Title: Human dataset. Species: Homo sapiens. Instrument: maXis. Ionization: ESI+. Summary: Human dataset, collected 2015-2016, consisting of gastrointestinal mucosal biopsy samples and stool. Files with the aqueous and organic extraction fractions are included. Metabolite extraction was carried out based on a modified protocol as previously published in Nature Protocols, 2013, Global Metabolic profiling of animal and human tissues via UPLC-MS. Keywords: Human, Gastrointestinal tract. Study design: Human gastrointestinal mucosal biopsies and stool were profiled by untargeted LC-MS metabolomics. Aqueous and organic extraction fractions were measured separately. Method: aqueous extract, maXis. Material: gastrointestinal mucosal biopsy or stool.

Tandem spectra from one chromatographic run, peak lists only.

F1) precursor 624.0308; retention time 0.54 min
477.9868:5 540.0045:11 558.0147:4 622.0289:100

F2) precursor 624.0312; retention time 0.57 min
477.9879:5 540.0044:12 622.0287:100

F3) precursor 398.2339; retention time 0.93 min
115.9592:100 117.9581:21 131.9729:18 133.9689:32 141.9577:19 176.8923:18 177.0219:19 204.9686:16 228.9764:15 243.9332:20 247.9328:22 249.1060:15 251.9155:20 271.9319:18 274.9383:21 290.9316:19 291.9404:25 295.9721:22 316.9754:18 327.9958:17 331.9537:24 333.9553:17 349.9637:15 373.9617:44 375.9579:16 391.9749:15 393.9721:49 395.9696:20

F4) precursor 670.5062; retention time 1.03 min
103.9929:5 145.9961:5 183.9487:5 207.9791:5 219.9544:6 229.9170:5 267.9599:5 353.9524:5 374.0349:6 393.6927:5 415.8944:5 457.9851:5 476.0041:5 477.9924:5 479.9761:5 517.9910:6 521.0900:6 521.6664:5 532.1883:5 540.0195:10 541.0044:12 582.0185:6 602.0195:19 603.0189:5 617.6132:5 622.0277:100 623.0303:18 624.0276:17

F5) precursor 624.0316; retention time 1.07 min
477.9870:4 540.0045:12 558.0140:4 622.0292:100

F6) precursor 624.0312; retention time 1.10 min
477.9869:5 540.0044:11 622.0287:100

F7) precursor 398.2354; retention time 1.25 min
113.9605:26 115.9593:100 117.9572:24 127.9890:17 133.9683:70 136.9478:21 165.9655:26 187.0567:18 229.9247:20 231.0245:18 246.9230:19 247.9303:26 253.9419:18 254.9211:19 274.9265:29 287.9466:27 288.9290:19 298.9479:19 309.9498:19 311.9434:27 313.2041:30 317.1397:19 331.9552:27 333.9499:35 341.2856:20 349.9586:18 375.9690:23 393.9649:21

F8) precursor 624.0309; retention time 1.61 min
477.9876:5 540.0047:11 558.0146:4 622.0289:100

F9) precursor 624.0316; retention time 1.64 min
477.9879:5 540.0045:12 558.0150:4 622.0290:100

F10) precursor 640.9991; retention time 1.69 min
189.9633:18 266.9295:16 291.0107:18 307.9925:18 328.9290:18 337.1086:17 353.7394:19 373.9927:19 374.8928:16 378.9680:16 393.9720:16 436.7964:16 455.9920:38 461.8175:17 466.9706:16 486.3069:19 517.9927:27 537.9999:21 542.0075:23 562.0012:34 573.2020:20 579.9318:29 582.0186:29 599.9457:18 602.0197:100 603.0175:44 603.1213:19 637.9624:33

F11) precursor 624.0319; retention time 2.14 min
477.9874:5 540.0038:11 622.0286:100

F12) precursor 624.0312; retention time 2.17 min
477.9875:4 540.0047:10 622.0291:100

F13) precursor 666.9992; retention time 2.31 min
307.9889:5 331.2113:4 361.0181:5 415.9659:4 435.9825:4 475.9608:4 477.9803:4 540.0049:16 558.0104:5 602.0171:4 622.0253:100 622.1063:6 623.0292:25 624.0289:5

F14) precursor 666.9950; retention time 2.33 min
291.2719:5 420.1130:5 478.9678:4 540.0068:14 541.0010:5 582.0137:5 622.0251:100 623.0290:25 623.0962:4

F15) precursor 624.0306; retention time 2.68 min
477.9875:4 540.0049:11 622.0284:100

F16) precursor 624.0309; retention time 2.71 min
477.9877:5 540.0042:12 622.0285:100

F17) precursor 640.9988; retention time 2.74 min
188.0054:12 212.9128:11 224.9409:11 257.1576:11 292.8650:10 329.9715:11 338.9760:11 367.1813:14 375.2237:11 383.2130:10 403.2711:10 457.9850:10 460.7969:11 470.7925:10 477.9729:11 503.1648:12 505.8347:11 517.9987:12 540.0001:11 540.6129:11 541.0059:10 562.0725:10 573.1687:10 582.0174:25 583.0039:20 602.0152:100 603.0271:22 619.9801:15

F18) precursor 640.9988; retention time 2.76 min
165.9731:12 208.0192:11 217.1011:11 234.0190:11 259.3200:12 269.9287:12 272.8989:13 288.9306:11 309.9594:11 327.9921:11 337.1983:11 363.9243:11 393.9662:12 443.1503:13 455.9883:18 463.1894:12 468.1609:12 518.0058:11 518.9548:14 522.0023:19 540.0129:25 562.0042:18 597.9821:11 602.0186:100 603.0225:11 618.0181:12 637.9789:11 640.9977:14

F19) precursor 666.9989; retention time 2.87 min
270.9789:4 309.8265:4 329.1741:4 394.1718:5 428.2268:4 430.6943:6 435.9783:5 455.9864:4 457.9782:4 475.9988:4 540.0021:15 558.0112:8 597.2195:4 602.0249:6 621.9631:4 622.0244:100 623.0256:14 623.0925:7 623.4214:5 628.9974:4 646.9156:6

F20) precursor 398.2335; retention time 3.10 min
113.9647:21 115.9585:100 116.9710:10 133.9704:22 140.9936:9 157.9721:9 165.9399:8 229.9159:15 247.9299:10 249.9319:10 263.9404:9 269.9322:12 272.9328:12 289.9436:10 292.9195:12 309.9460:13 313.9432:11 330.9380:9 331.9535:10 334.9271:9 339.2178:12 346.9902:11 349.9661:10 352.9375:10 353.9600:11 373.9600:24 375.9589:11 395.9622:11

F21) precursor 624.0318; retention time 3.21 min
477.9882:5 540.0039:11 558.0147:4 622.0289:100

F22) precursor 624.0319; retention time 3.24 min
477.9876:5 540.0042:12 558.0144:4 622.0287:100

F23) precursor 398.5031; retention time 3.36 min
113.9660:28 115.9587:100 130.9997:14 133.9694:29 137.0073:13 167.9458:14 190.9756:12 220.8656:12 238.8514:13 247.9303:24 254.9220:14 290.9280:14 295.9791:21 311.9448:18 313.2062:13 315.9798:12 316.9790:23 325.9866:20 331.2181:14 333.9588:13 339.2172:17 353.9549:22 354.1994:14 355.9537:15 371.9716:12 373.9644:16 393.9661:21 395.9707:15

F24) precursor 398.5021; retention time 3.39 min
113.9619:34 115.9588:100 125.9910:17 133.9694:31 177.9718:19 193.9566:17 212.9391:15 222.9539:14 229.9201:23 237.0883:15 247.9324:31 268.9225:16 274.9335:18 295.9736:27 301.1482:14 309.9526:16 311.9508:16 313.9399:16 316.9794:19 332.9366:15 333.9406:15 334.9306:37 348.9788:14 373.9682:21 375.9545:16 393.9655:42 395.9679:20 396.9376:15

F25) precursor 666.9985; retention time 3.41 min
99.9923:5 215.0093:6 231.0548:5 247.9029:4 284.6976:4 289.9417:5 364.7973:5 393.9758:9 428.8114:5 433.9720:5 456.0561:5 475.9897:5 497.0796:5 501.7972:5 522.9615:5 540.0037:11 541.0048:5 558.0169:5 558.9905:4 602.0057:7 608.0330:5 619.9474:5 622.0258:100 623.0306:19 624.0374:8 642.9991:5 645.0720:6 656.9957:5

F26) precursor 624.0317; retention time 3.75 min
477.9872:5 540.0042:12 622.0286:100

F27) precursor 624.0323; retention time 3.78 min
477.9882:4 540.0051:11 622.0287:100

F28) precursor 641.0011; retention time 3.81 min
109.0975:11 146.9826:10 161.9999:11 226.9998:12 266.9102:11 290.0114:11 308.9806:11 317.9961:13 322.9398:13 331.0487:11 331.9460:11 341.2418:11 350.9524:12 395.9720:11 435.9746:16 484.9408:11 497.7979:11 538.0051:17 540.0018:14 542.0009:11 551.4404:13 582.0175:17 602.0196:100 602.1181:11 603.0207:23 617.9513:11 619.9502:14 620.9645:12

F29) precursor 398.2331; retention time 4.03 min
113.9781:11 115.9589:100 116.9598:14 124.9579:10 133.9682:42 133.9994:10 146.0947:10 184.9639:19 190.8795:10 212.9788:17 244.9791:10 252.9273:19 267.9373:14 270.0074:10 270.9247:15 290.9210:10 291.9339:14 295.9737:13 298.2439:11 303.1920:12 316.9831:17 324.8643:10 327.9634:16 331.9513:13 371.9681:11 372.0272:10 391.9781:12 393.9712:18

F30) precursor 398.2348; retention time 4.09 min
107.8739:14 113.9630:24 115.9593:100 117.9595:11 125.9939:11 131.9536:11 133.9706:21 136.9493:11 168.0065:15 173.1427:12 212.8609:11 246.9256:13 247.9327:37 269.9307:17 271.9288:22 274.9424:12 291.9367:21 292.9241:11 316.9847:11 317.3277:11 331.2129:16 331.9541:23 332.9360:15 334.9352:12 353.9500:13 371.9643:11 373.9618:20 393.9604:15

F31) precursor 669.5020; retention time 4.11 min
265.9467:5 267.9411:5 293.8017:5 333.9502:5 337.1787:5 378.9375:5 394.8893:5 395.9727:5 422.2144:5 434.2168:6 456.7445:5 477.9913:7 520.0070:6 540.0073:20 558.0125:7 562.7335:6 563.1532:5 582.0023:5 602.0216:9 621.6815:6 621.8054:5 622.0261:100 622.1053:7 623.0320:33 624.0458:5 624.4153:5 648.9911:6 651.0436:6

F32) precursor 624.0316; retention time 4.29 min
477.9868:4 540.0042:11 622.0287:100

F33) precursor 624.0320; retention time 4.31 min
477.9875:6 540.0049:13 558.0142:4 622.0291:100

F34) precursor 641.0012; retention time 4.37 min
182.9662:11 189.1071:13 289.8016:12 309.9457:11 313.1877:14 316.9630:11 331.2034:11 358.0596:14 377.2135:13 407.9554:14 412.2868:12 413.9927:12 418.8268:12 451.0905:11 453.1320:12 477.9824:12 488.2294:11 490.8282:14 493.7663:11 504.9460:13 508.9512:13 517.9930:19 541.9930:12 557.1499:14 579.9321:19 582.0052:13 602.0240:100 603.0208:22

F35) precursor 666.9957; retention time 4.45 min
415.9688:5 475.9964:4 477.9813:5 540.0023:12 558.0078:6 622.0262:100 623.0300:12

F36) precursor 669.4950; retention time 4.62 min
123.1028:5 161.0071:6 202.0170:7 255.9193:5 266.0113:4 270.9456:4 274.9323:5 287.9501:5 298.9034:4 307.9855:4 353.9619:5 388.1788:4 391.9830:5 393.9746:5 404.2739:4 406.8158:4 435.9910:6 441.7208:5 452.3028:4 476.9612:4 480.7650:4 540.0048:13 558.0104:8 602.0262:9 609.4110:5 622.0258:100 623.0291:35 624.0310:12

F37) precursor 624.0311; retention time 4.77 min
477.9870:5 540.0037:12 558.0140:5 622.0284:100

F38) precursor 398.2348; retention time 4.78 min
115.9595:100 133.9704:37 141.1589:12 154.9388:12 186.9616:12 193.9345:17 229.9251:20 247.9276:18 249.9288:12 269.9352:19 288.8412:13 295.9796:12 298.9843:12 301.8868:14 311.9418:13 316.9790:21 321.8510:13 323.2326:12 330.0042:12 331.2222:24 331.9539:23 332.9233:12 333.9482:14 335.9891:14 373.9648:27 393.9731:23 394.9637:12 395.9631:17

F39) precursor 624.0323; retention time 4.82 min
477.9865:5 540.0049:10 622.0284:100

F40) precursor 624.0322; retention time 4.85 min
477.9878:5 540.0045:13 622.0286:100

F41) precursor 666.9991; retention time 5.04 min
477.9929:11 540.0021:8 558.0108:11 602.0205:4 622.0266:100 623.0327:14

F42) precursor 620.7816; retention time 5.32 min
247.9324:4 267.9397:4 269.9363:6 289.9414:8 290.9258:6 291.9389:4 311.9489:4 329.9552:7 331.9526:16 333.9467:5 351.9586:8 352.9430:4 353.9538:5 393.9695:24 395.9662:4 413.9759:16 415.9707:20 455.9860:19 457.9799:7 475.9927:21 477.9876:47 478.9899:5 540.0048:100 541.0063:16 558.0148:31

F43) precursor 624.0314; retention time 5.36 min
477.9878:4 540.0042:12 622.0287:100

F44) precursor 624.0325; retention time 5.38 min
477.9876:5 540.0037:11 558.0145:4 622.0286:100

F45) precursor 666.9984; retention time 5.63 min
393.9753:5 415.9737:4 477.9819:4 540.0048:11 558.0145:4 622.0261:100 623.0315:18

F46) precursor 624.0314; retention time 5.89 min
477.9877:5 540.0037:12 558.0144:5 622.0286:100

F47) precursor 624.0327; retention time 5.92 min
477.9882:5 540.0046:14 622.0289:100

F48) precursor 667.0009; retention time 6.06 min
477.9901:4 540.0027:13 622.0256:100 623.0283:17

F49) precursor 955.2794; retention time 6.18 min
101.0711:33 110.0685:29 120.0792:61 129.1033:80 142.0626:24 157.1315:29 169.1304:23 176.1094:21 185.1612:25 186.1231:35 201.1236:31 212.1423:22 213.1555:23 214.1203:25 245.0757:24 260.1384:25 283.1437:25 297.1509:33 315.1656:32 611.8444:25 622.0267:29 689.8864:41 690.3860:22 718.3998:100 718.9008:39 719.3982:42 775.4717:23 829.9619:23

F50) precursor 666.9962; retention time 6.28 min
105.0641:4 155.0974:5 273.0032:4 318.9907:4 401.2425:6 425.0045:4 460.7934:4 475.9861:4 477.9829:5 540.0036:16 558.0189:6 602.0307:5 622.0276:100 623.0305:24 623.0927:4 624.0341:7

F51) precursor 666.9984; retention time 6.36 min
112.0846:4 129.1003:7 304.0739:4 372.1927:4 455.9716:4 457.9900:5 475.9923:5 477.9897:10 486.9305:4 539.0574:4 540.0017:9 558.0115:6 606.3192:4 622.0265:100 623.0289:21 624.0356:9
